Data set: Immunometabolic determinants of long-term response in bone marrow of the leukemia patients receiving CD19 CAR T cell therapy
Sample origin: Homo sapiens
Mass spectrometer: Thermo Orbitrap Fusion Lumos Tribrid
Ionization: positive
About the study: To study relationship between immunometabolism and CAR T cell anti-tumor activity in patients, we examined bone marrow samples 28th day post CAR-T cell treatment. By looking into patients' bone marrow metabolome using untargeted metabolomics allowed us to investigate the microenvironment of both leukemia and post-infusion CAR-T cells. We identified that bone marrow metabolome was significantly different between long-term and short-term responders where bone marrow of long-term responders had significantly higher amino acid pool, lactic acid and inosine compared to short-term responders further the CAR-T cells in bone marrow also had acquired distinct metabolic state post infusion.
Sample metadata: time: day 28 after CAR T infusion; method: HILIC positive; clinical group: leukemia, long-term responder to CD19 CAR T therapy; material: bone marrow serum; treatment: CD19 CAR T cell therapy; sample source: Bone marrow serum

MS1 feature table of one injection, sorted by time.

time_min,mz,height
9.80,203.007,2.6e5
9.80,225.072,2.2e5
9.80,369.019,1.8e5
9.80,125.038,1.6e5
9.80,267.999,1.5e5
9.80,82.014,1.5e5
9.81,307.013,1.8e6
9.81,202.056,1.7e6
9.81,368.033,1.2e6
9.81,143.036,1.1e6
9.81,123.040,9.5e5
9.81,282.014,8.4e5
9.81,138.027,8.0e5
9.81,325.023,7.6e5
9.81,408.048,6.9e5
9.81,222.001,5.0e5
9.81,244.032,4.3e5
9.81,225.009,4.3e5
9.81,345.018,3.7e5
9.81,327.007,3.6e5
9.81,409.049,3.6e5
9.81,449.024,3.1e5
9.81,367.021,3.0e5
9.81,385.032,2.9e5
9.81,410.046,2.9e5
9.81,326.057,2.4e5
9.81,326.069,2.3e5
9.81,300.024,1.9e5
9.81,450.026,1.9e5
9.81,467.022,1.8e5
9.81,303.053,1.8e5
9.81,471.017,1.8e5
9.81,178.288,1.7e5
9.81,82.997,1.7e5
9.81,325.011,1.7e5
9.81,470.020,1.7e5
9.81,161.030,1.7e5
9.82,226.021,3.1e5
9.82,206.027,3.0e5
9.82,296.989,1.6e5
9.82,265.052,1.6e5
9.83,143.019,1.7e5
9.84,269.045,6.0e5
9.84,409.010,5.8e5
9.84,160.046,5.7e5
9.84,268.049,5.1e5
9.84,301.983,4.5e5
9.84,165.056,4.3e5
9.84,279.050,3.6e5
9.84,275.025,1.9e5
9.84,303.992,1.5e5
9.84,165.001,8.7e5
9.84,165.058,3.5e5
9.84,389.016,3.2e5
9.84,340.963,2.1e5
9.87,247.004,9.9e5
9.87,299.987,9.6e5
9.88,266.998,5.1e5
9.88,308.025,2.4e5
9.89,139.988,5.2e5
9.90,349.001,2.9e5
9.90,285.008,2.6e5
9.95,165.060,2.0e5
9.95,183.012,1.7e5
9.96,125.107,5.2e5
9.96,178.290,1.7e5
9.96,202.000,1.5e5
9.97,297.986,5.9e5
9.98,338.963,1.6e5
9.99,139.988,5.6e5
10.03,139.988,5.8e5
10.05,118.086,3.7e5
10.07,139.988,6.9e5
10.07,125.107,5.3e5
10.07,106.086,3.6e5
10.11,124.087,3.0e5
10.15,126.136,1.3e6
10.16,201.073,2.0e5
10.18,153.979,2.6e5
10.19,125.107,5.1e5
10.19,126.091,2.7e5
10.20,139.988,6.1e5
10.20,97.991,4.8e5
10.20,111.984,1.9e5
10.21,322.990,2.8e5
10.22,113.964,2.3e5
10.23,97.991,6.7e5
10.23,141.005,5.1e5
10.24,282.014,7.0e5
10.26,297.991,1.0e6
10.26,125.107,4.9e5
10.28,173.985,4.8e5
10.28,156.978,1.6e5
10.31,125.107,5.6e5
10.32,104.992,6.0e5
10.34,196.951,5.3e5
10.39,118.086,3.4e5
10.42,104.992,7.1e5
10.48,104.992,6.9e5
10.48,156.978,1.6e5
10.49,139.988,7.1e5
10.57,118.086,3.8e5
10.57,186.995,3.4e5
10.59,104.992,7.8e5
10.59,198.951,2.3e5
10.63,157.975,1.1e6
10.63,159.970,4.0e5
10.63,280.954,3.4e5
10.63,175.985,2.9e5
10.67,125.107,6.4e5
10.67,175.001,2.2e5
10.72,141.005,4.2e5
10.76,118.086,3.2e5
10.79,165.965,3.4e5
10.80,80.131,7.2e5
10.80,126.091,3.4e5
10.81,204.995,3.2e5
10.81,167.964,2.2e5
10.82,125.107,7.2e5
10.82,74.096,6.7e5
10.82,163.968,5.9e5
10.82,206.992,1.8e5
10.84,80.131,7.0e5
10.85,126.136,1.1e6
10.87,140.007,2.3e5
10.88,97.991,8.3e5
10.88,218.984,2.5e5
10.89,222.005,2.9e5
10.92,89.060,3.4e5
10.93,97.991,8.3e5
10.94,315.964,4.1e5
10.94,237.979,1.9e5
10.95,199.039,3.3e5
10.96,317.959,1.8e5
10.96,140.005,1.7e5
10.98,139.988,5.6e5
10.98,154.005,2.9e5
10.99,141.005,7.4e5
10.99,139.018,3.3e5
10.99,218.034,2.8e5
10.99,272.937,2.5e5
11.00,198.989,3.7e5
11.00,140.007,2.2e5
11.00,200.034,1.9e5
11.01,256.965,9.3e5
11.04,338.968,1.4e6
11.04,98.975,1.2e6
11.04,112.978,3.9e5
11.04,201.026,2.6e5
11.05,125.107,6.3e5
11.06,159.008,2.3e5
11.08,126.136,1.0e6
11.08,316.002,2.3e5
11.09,139.988,5.7e5
11.09,274.975,3.4e5
11.09,185.021,2.3e5
11.09,177.007,2.0e5
11.10,140.007,2.9e5
11.10,116.986,1.8e5
11.11,356.941,2.1e5
11.11,159.016,1.6e5
11.13,182.032,5.7e5
11.13,158.972,1.8e5
11.14,126.136,1.1e6
11.14,158.996,4.8e5
11.15,354.940,3.0e5
11.16,125.107,6.4e5
11.16,139.988,5.6e5
11.16,313.964,4.6e5
11.16,143.995,3.8e5
11.17,344.985,3.4e5
11.17,420.971,3.2e5
11.21,140.008,1.8e5
11.22,149.023,1.8e5
11.23,80.131,7.0e5
11.24,262.982,1.6e6
11.24,125.107,6.9e5
11.24,139.988,6.2e5
11.24,199.999,2.2e5
11.29,139.018,2.6e5
11.30,80.131,7.8e5
11.34,125.107,6.5e5
11.36,309.992,1.8e5
11.39,139.988,5.3e5
11.39,140.008,1.7e5
11.43,126.136,1.1e6
11.44,256.176,2.1e5
11.45,173.079,1.5e6
11.45,236.184,1.3e6
11.45,126.091,3.6e5
11.45,245.100,2.8e5
11.46,125.107,7.8e5
11.47,104.992,7.4e5
11.48,123.055,1.8e5
11.50,141.005,4.6e5
11.52,126.136,1.1e6
11.53,278.954,3.2e5
11.55,214.988,1.6e5
11.56,89.060,3.7e5
11.56,133.086,2.4e5
